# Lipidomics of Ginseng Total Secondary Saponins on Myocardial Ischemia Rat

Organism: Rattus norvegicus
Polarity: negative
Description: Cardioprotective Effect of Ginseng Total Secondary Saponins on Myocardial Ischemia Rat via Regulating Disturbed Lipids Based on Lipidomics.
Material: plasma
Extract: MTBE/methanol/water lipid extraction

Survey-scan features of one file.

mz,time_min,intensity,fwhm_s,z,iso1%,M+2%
540.717,8.01,3.8e3,8,-,-,-
1035.962,8.01,3.8e3,7,-,-,-
1035.358,8.01,2.8e3,7,3,283,-
1035.920,8.01,2.7e3,5,-,-,-
540.724,8.01,2.4e3,5,-,-,-
541.357,8.03,7.0e3,9,-,-,-
541.344,8.03,6.7e3,10,-,-,-
540.021,8.03,5.8e3,10,2,59,-
540.050,8.03,5.0e3,11,2,67,-
1035.890,8.03,4.9e3,5,-,-,-
540.077,8.03,4.7e3,7,2,70,-
540.094,8.03,4.7e3,10,3,136,-
540.033,8.03,4.4e3,7,2,98,-
539.875,8.03,4.1e3,8,3,144,-
540.009,8.03,3.9e3,8,2,101,-
540.089,8.03,3.8e3,9,2,90,-
1035.863,8.03,3.8e3,8,-,-,-
540.629,8.03,3.3e3,9,-,-,-
540.102,8.03,3.3e3,11,2,71,-
539.882,8.03,3.2e3,10,-,-,-
539.901,8.03,3.2e3,10,-,-,-
540.085,8.03,3.2e3,11,2,105,-
540.673,8.03,3.0e3,9,-,-,-
540.641,8.03,2.8e3,7,-,-,-
540.063,8.03,2.8e3,11,-,-,-
540.732,8.03,2.7e3,10,2,95,-
539.630,8.03,2.7e3,8,3,114,-
540.015,8.03,2.6e3,13,-,-,-
539.997,8.03,2.3e3,10,-,-,-
654.311,8.04,6.7e3,15,-,-,-
540.071,8.04,4.6e3,8,2,62,-
540.099,8.04,4.4e3,10,3,143,-
1036.790,8.04,4.1e3,6,-,-,-
539.931,8.04,3.3e3,9,-,-,-
540.604,8.04,2.8e3,10,-,-,-
539.979,8.04,2.7e3,11,-,-,-
539.857,8.04,2.6e3,10,-,-,-
540.687,8.04,2.1e3,11,-,-,-
532.299,8.06,1.1e4,9,-,-,-
540.223,8.06,7.2e3,10,3,53,-
540.044,8.06,4.2e3,11,2,95,-
540.037,8.06,4.2e3,9,2,76,-
540.760,8.06,3.5e3,10,-,-,-
540.660,8.06,3.5e3,10,-,-,-
540.618,8.06,3.3e3,10,-,-,-
540.026,8.06,2.8e3,10,-,-,-
624.292,8.07,9.8e3,15,-,-,-
564.331,8.07,6.9e3,12,-,-,-
566.336,8.07,6.1e3,5,-,-,-
1026.639,8.07,5.9e3,10,-,-,-
1093.624,8.07,4.1e3,6,-,-,-
540.123,8.07,3.9e3,12,-,-,-
584.320,8.09,3.7e3,5,-,-,-
598.289,8.11,1.0e4,8,-,-,-
592.293,8.11,7.8e3,15,-,-,-
666.060,8.11,5.9e3,7,-,-,-
792.496,8.11,3.9e3,4,-,-,-
520.266,8.11,2.8e3,6,-,-,-
827.563,8.14,4.5e3,18,-,-,-
566.326,8.14,4.4e3,4,-,-,-
677.310,8.14,4.3e3,7,-,-,-
744.293,8.14,3.0e3,9,-,-,-
658.334,8.16,4.1e3,4,-,-,-
854.581,8.19,6.1e3,19,-,-,-
627.409,8.19,3.7e3,17,-,-,-
540.321,8.23,1.1e4,5,-,-,-
566.220,8.25,1.9e3,12,3,83,-
566.697,8.25,1.0e3,10,-,-,-
616.362,8.27,5.8e3,5,-,-,-
516.355,8.27,2.5e3,4,-,-,-
567.390,8.27,1.9e3,9,-,-,-
566.029,8.27,1.2e3,7,-,-,-
566.019,8.27,1.1e3,5,-,-,-
566.552,8.27,9.8e2,7,-,-,-
584.357,8.29,7.1e3,25,1,49,-
791.491,8.29,5.0e3,20,-,-,-
680.327,8.29,3.9e3,8,-,-,-
640.362,8.29,2.7e3,5,-,-,-
567.383,8.29,2.0e3,12,-,-,-
566.088,8.29,1.3e3,9,-,-,-
650.308,8.30,7.3e3,9,1,21,-
558.315,8.30,5.6e3,11,-,-,-
764.292,8.30,4.7e3,8,-,-,-
612.352,8.30,4.5e3,9,-,-,-
605.358,8.30,3.1e3,12,-,-,-
626.303,8.30,1.9e3,9,-,-,-
566.617,8.30,1.6e3,8,-,-,-
566.633,8.30,1.6e3,7,-,-,-
566.655,8.30,1.4e3,8,-,-,-
565.993,8.30,1.3e3,8,-,-,-
566.662,8.30,1.2e3,4,-,-,-
566.646,8.30,1.2e3,7,-,-,-
566.703,8.30,1.1e3,4,-,-,-
853.578,8.32,1.2e4,25,-,-,-
1155.684,8.32,1.1e4,5,1,46,-
506.326,8.32,9.7e3,8,1,31,-
651.324,8.32,8.9e3,10,1,36,-
624.305,8.32,5.8e3,10,-,-,-
1104.688,8.32,4.3e3,5,1,72,-
610.373,8.32,4.1e3,9,-,-,-
